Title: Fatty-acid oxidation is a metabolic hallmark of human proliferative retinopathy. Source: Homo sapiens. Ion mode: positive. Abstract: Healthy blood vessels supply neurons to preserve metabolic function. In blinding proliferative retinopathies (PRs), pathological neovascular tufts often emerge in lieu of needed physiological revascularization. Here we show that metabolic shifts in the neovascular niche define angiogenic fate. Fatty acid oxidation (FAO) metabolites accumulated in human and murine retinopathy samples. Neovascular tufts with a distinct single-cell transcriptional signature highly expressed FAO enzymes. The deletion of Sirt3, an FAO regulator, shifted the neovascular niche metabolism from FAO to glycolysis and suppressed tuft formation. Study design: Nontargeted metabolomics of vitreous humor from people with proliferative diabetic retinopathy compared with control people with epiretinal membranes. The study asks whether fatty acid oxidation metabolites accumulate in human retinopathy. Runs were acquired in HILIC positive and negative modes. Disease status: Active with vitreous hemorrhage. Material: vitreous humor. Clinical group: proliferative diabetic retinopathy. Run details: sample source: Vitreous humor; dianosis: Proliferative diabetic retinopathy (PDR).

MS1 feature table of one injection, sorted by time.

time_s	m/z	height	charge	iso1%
111	277.144	2.1e5	-	-
111	257.175	2.1e5	-	-
111	278.132	1.7e5	-	-
111	189.164	1.7e5	-	-
111	251.000	1.7e5	-	-
111	313.201	1.6e5	-	-
111	323.222	1.4e5	-	-
111	418.176	1.7e6	1	24
111	223.169	5.9e5	-	-
111	235.169	5.0e5	-	-
111	241.180	3.8e5	-	-
111	329.005	3.0e5	-	-
111	376.197	2.6e5	-	-
111	185.154	2.5e5	-	-
111	243.159	2.1e5	-	-
111	369.227	2.1e5	-	-
111	322.186	2.0e5	-	-
111	388.233	2.0e5	-	-
111	339.217	1.7e5	-	-
111	288.144	1.5e5	-	-
111	406.208	1.5e5	-	-
111	476.286	1.4e5	-	-
111	247.169	1.3e5	-	-
111	416.264	1.3e5	-	-
111	385.222	1.2e5	-	-
112	239.164	5.5e5	-	-
112	281.175	3.7e5	-	-
112	369.183	3.2e5	-	-
112	304.175	3.2e5	-	-
112	288.180	3.0e5	-	-
112	315.134	2.8e5	-	-
112	229.107	2.8e5	-	-
112	448.254	2.4e5	-	-
112	336.202	2.4e5	-	-
112	418.243	2.2e5	-	-
112	219.138	2.2e5	-	-
112	279.196	2.0e5	-	-
112	233.154	2.0e5	-	-
112	306.191	1.9e5	-	-
112	178.035	1.9e5	-	-
